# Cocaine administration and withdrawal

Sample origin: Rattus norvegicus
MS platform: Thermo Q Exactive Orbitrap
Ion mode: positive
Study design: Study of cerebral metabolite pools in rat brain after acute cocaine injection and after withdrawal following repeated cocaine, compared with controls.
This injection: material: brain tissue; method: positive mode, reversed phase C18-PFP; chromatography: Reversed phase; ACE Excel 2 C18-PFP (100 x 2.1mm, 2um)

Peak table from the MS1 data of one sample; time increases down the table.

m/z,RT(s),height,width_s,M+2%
595.1,154,4.3e4,1,-
581.9,154,4.2e4,2,-
721.8,154,4.2e4,1,-
245.1,154,4.0e4,3,-
407.2,154,4.0e4,1,-
603.0,154,3.6e4,3,-
698.9,154,3.5e4,3,-
611.8,154,3.2e4,4,-
672.6,154,3.2e4,3,-
830.8,154,3.1e4,2,-
406.1,154,3.1e4,4,-
596.5,154,1.3e5,3,-
591.0,154,1.1e5,3,-
605.8,154,1.1e5,2,-
385.2,154,8.9e4,3,-
316.0,154,8.1e4,2,-
723.8,154,6.5e4,2,-
445.0,154,5.8e4,3,-
676.2,154,5.7e4,3,-
384.3,154,5.5e4,3,-
302.2,154,4.9e4,4,-
624.0,154,4.3e4,2,-
637.0,154,4.2e4,3,-
287.0,154,3.9e4,6,-
319.2,154,3.8e4,4,-
443.4,154,3.8e4,4,-
317.2,154,3.3e4,7,-
373.0,154,3.0e4,4,-
626.6,154,7.0e4,2,-
803.0,154,5.9e4,2,-
592.9,154,5.3e4,4,-
501.3,154,4.9e4,5,-
634.3,154,4.8e4,4,-
442.3,154,4.6e4,4,-
483.1,154,4.4e4,2,-
696.3,154,3.8e4,2,-
736.2,154,3.7e4,5,-
423.2,154,3.1e4,3,-
681.3,154,3.0e4,9,-
817.7,155,8.5e4,2,-
512.6,155,6.8e4,2,-
617.1,155,3.1e4,3,-
608.3,155,3.0e4,2,-
871.4,155,2.9e4,3,-
217.1,155,1.4e5,2,-
394.4,155,4.9e4,2,-
318.2,155,4.7e4,4,-
399.0,156,9.6e4,3,-
341.4,156,4.3e4,2,-
291.2,156,3.6e4,2,-
446.0,156,3.2e4,7,-
488.6,156,3.1e4,2,-
401.0,156,1.1e5,3,-
531.5,156,1.0e5,3,-
721.0,156,9.3e4,3,-
195.1,156,8.9e4,4,-
707.7,156,8.6e4,2,-
670.1,156,7.1e4,3,-
305.3,156,6.0e4,2,23
447.1,156,4.8e4,3,-
104.2,156,3.7e4,29,-
790.7,156,3.6e4,4,-
474.8,156,3.5e4,4,-
648.0,156,9.0e4,2,-
158.2,156,4.6e4,3,-
424.3,156,3.4e4,4,-
144.2,156,3.4e4,8,-
432.5,157,1.4e5,2,-
947.5,157,1.1e5,3,-
948.1,157,9.3e4,2,-
242.3,157,4.3e4,3,-
329.2,157,3.1e4,6,-
193.4,157,2.9e4,3,-
710.8,157,1.2e5,3,-
755.3,157,1.1e5,2,-
486.3,157,4.1e4,3,-
607.5,157,3.6e4,5,-
509.8,157,3.1e4,2,-
585.4,157,3.0e4,3,-
506.2,157,2.9e4,3,-
414.1,158,7.0e4,2,-
442.2,158,3.8e4,2,-
228.2,158,3.1e4,4,-
509.5,158,3.0e4,3,-
400.0,158,1.5e5,3,-
453.8,158,1.1e5,2,-
311.3,158,5.5e4,3,-
568.4,158,4.6e4,3,-
327.2,158,4.5e4,2,-
582.2,158,3.5e4,4,-
312.3,158,3.3e4,2,-
600.4,159,7.7e4,2,-
333.1,159,5.0e4,2,-
775.3,159,3.7e4,2,-
663.3,159,3.4e4,3,-
720.4,159,1.2e5,2,-
295.2,159,1.1e5,2,10
900.0,159,1.1e5,2,10
356.4,159,7.6e4,2,-
514.9,159,4.8e4,3,-
